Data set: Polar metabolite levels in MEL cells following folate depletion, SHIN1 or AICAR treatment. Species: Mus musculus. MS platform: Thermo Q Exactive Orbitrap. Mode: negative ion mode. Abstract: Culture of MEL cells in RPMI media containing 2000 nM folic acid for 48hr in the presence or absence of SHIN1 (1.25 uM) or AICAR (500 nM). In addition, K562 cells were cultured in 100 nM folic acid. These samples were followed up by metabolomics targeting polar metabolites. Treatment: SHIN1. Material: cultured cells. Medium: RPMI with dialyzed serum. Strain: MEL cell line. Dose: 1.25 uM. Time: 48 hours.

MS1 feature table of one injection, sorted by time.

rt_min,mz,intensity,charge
7.93,116.035,7.3e4,-
7.93,293.068,6.5e4,-
7.93,229.046,6.4e4,-
7.93,88.040,5.8e4,-
7.97,209.030,4.7e5,-
7.97,377.072,2.7e5,-
7.97,278.063,2.2e5,-
7.97,259.009,2.1e5,-
7.97,303.035,1.9e5,-
7.97,198.041,1.9e5,-
7.97,159.066,1.4e5,-
7.97,377.053,1.4e5,-
7.97,318.027,1.1e5,-
7.97,118.014,1.0e5,-
7.97,371.046,9.5e4,-
7.97,379.032,9.0e4,-
7.97,124.040,6.6e4,-
7.97,193.024,5.8e4,-
8.01,116.983,7.5e5,-
8.01,375.037,6.2e5,-
8.01,221.030,4.2e5,-
8.01,301.020,2.7e5,-
8.01,220.064,2.7e5,-
8.01,332.062,2.0e5,-
8.01,260.017,1.7e5,-
8.01,234.061,1.7e5,-
8.01,86.025,1.6e5,-
8.01,110.024,1.2e5,-
8.01,201.004,1.2e5,-
8.01,158.046,1.2e5,-
8.01,381.079,9.3e4,-
8.01,185.009,9.0e4,-
8.01,262.093,6.7e4,-
8.01,169.098,6.5e4,-
8.05,293.032,5.4e5,-
8.05,386.034,3.7e5,-
8.05,172.001,3.7e5,-
8.05,192.023,3.4e5,-
8.05,322.046,2.7e5,-
8.05,231.014,2.6e5,-
8.05,381.031,2.5e5,-
8.05,294.993,2.3e5,-
8.05,96.977,2.2e5,-
8.05,263.040,2.2e5,-
8.05,135.024,1.9e5,-
8.05,364.999,1.9e5,-
8.05,290.051,1.9e5,-
8.05,360.057,1.8e5,-
8.05,374.041,1.7e5,-
8.05,390.048,1.6e5,-
8.05,98.025,1.5e5,-
8.05,281.248,1.5e5,-
8.05,130.051,1.3e5,-
8.05,348.087,1.3e5,-
8.05,383.047,1.3e5,-
8.05,186.988,1.2e5,-
8.05,386.017,1.2e5,-
8.05,289.056,1.2e5,-
8.05,461.038,1.1e5,-
8.05,135.045,9.2e4,-
8.05,288.072,8.9e4,-
8.05,321.063,8.5e4,-
8.05,365.053,8.3e4,-
8.05,223.046,7.0e4,-
8.09,334.058,9.2e5,-
8.09,218.030,7.3e5,-
8.09,353.053,5.5e5,-
8.09,373.022,4.8e5,-
8.09,361.021,4.5e5,-
8.09,404.051,4.5e5,-
8.09,160.025,4.4e5,-
8.09,808.121,3.9e5,-
8.09,146.017,3.6e5,-
8.09,142.014,3.5e5,-
8.09,281.050,3.3e5,-
8.09,289.037,3.1e5,-
8.09,285.072,3.0e5,-
8.09,388.982,2.9e5,-
8.09,391.032,2.9e5,-
8.09,350.054,2.8e5,-
8.09,345.010,2.7e5,-
8.09,333.062,2.7e5,-
8.09,115.999,2.6e5,-
8.09,331.011,2.6e5,-
8.09,372.970,2.5e5,-
8.09,362.053,2.5e5,1
8.09,372.038,2.1e5,-
8.09,352.069,2.1e5,-
8.09,217.016,2.0e5,-
8.09,316.981,1.7e5,-
8.09,172.947,1.6e5,-
8.09,352.057,1.6e5,-
8.09,164.056,1.6e5,-
8.09,335.026,1.5e5,-
8.09,127.999,1.4e5,-
8.09,379.015,1.4e5,-
8.09,372.026,1.4e5,-
8.09,274.020,1.4e5,-
8.09,104.035,1.4e5,-
8.09,353.036,1.4e5,-
8.09,170.009,1.3e5,-
8.09,135.971,1.3e5,-
8.09,230.030,1.2e5,-
8.09,250.093,1.0e5,-
8.09,320.032,6.0e4,-
8.12,403.555,7.0e5,-
8.12,158.009,4.9e5,-
8.12,250.986,4.4e5,-
8.12,254.697,3.5e5,-
8.12,207.014,3.4e5,-
8.12,346.058,3.2e5,-
8.12,276.041,3.0e5,-
8.12,363.037,3.0e5,-
8.12,321.027,2.9e5,-
8.12,238.007,2.9e5,-
8.12,173.021,2.8e5,-
8.12,428.979,2.8e5,-
8.12,174.988,2.8e5,-
8.12,278.088,2.7e5,-
8.12,354.015,2.5e5,-
8.12,457.023,2.5e5,-
8.12,212.989,2.4e5,-
8.12,102.020,2.0e5,-
8.12,83.014,1.9e5,-
8.12,172.993,1.7e5,-
8.12,194.991,1.6e5,-
8.12,179.019,1.3e5,-
8.16,344.031,8.7e5,-
8.16,166.054,8.2e5,-
8.16,259.093,6.2e5,-
8.16,351.037,5.8e5,-
8.16,399.937,5.8e5,-
8.16,130.998,4.5e5,-
8.16,118.998,4.3e5,-
8.16,348.038,3.9e5,-
8.16,162.041,3.4e5,-
8.16,111.020,3.3e5,-
8.16,333.027,2.9e5,-
8.16,132.030,2.4e5,-
8.16,366.048,2.4e5,-
8.16,84.009,2.4e5,-
8.16,188.020,2.1e5,-
8.16,343.051,1.9e5,-
8.16,186.004,1.7e5,-
8.16,349.022,1.5e5,-
8.16,170.046,1.4e5,-
8.20,164.038,8.8e5,-
8.20,334.046,6.9e5,-
8.20,232.046,5.2e5,-
8.20,88.988,4.8e5,-
8.20,260.041,3.7e5,-
8.20,263.057,3.6e5,-
8.20,173.070,3.5e5,-
8.20,315.056,2.9e5,-
8.20,203.031,1.7e5,-
8.20,325.041,1.5e5,-
8.20,200.020,1.5e5,-
8.20,507.007,1.4e5,1
8.20,514.104,9.7e4,-
8.24,331.028,8.7e5,-
8.28,76.970,4.2e5,-
8.39,135.002,7.8e5,-
8.43,134.271,9.2e5,-
8.43,135.412,7.8e5,-
8.43,91.720,6.0e5,-
8.43,101.005,5.8e5,-
8.54,303.033,8.8e5,-
8.54,116.983,6.9e5,-
8.54,217.035,6.3e5,-
8.54,441.034,6.0e5,-
8.58,197.808,8.1e5,-
8.58,145.031,6.4e5,-
8.58,195.810,6.3e5,-
8.58,305.015,5.2e5,-
8.58,92.928,4.2e5,-
8.58,386.049,3.1e5,-
8.62,232.046,7.3e5,-
8.62,214.012,6.0e5,-
8.62,85.029,4.9e5,-
8.62,226.996,4.8e5,-
8.62,390.036,4.2e5,-
8.66,379.032,8.5e5,-
8.66,371.047,7.1e5,-
8.66,217.029,5.7e5,-
8.66,361.021,3.8e5,-
8.66,102.019,3.3e5,-
8.66,204.970,2.8e5,-
8.69,134.045,3.4e5,-
8.69,367.014,3.1e5,-
8.69,290.088,2.1e5,-
8.69,116.035,2.0e5,-
8.69,170.993,1.1e5,-
8.73,322.046,8.8e5,-
8.73,307.030,6.8e5,-
8.73,239.003,5.2e5,-
8.73,114.056,4.5e5,-
8.73,247.045,4.2e5,-
8.73,143.010,4.0e5,-
8.73,130.014,3.9e5,-
8.73,255.233,2.7e5,-
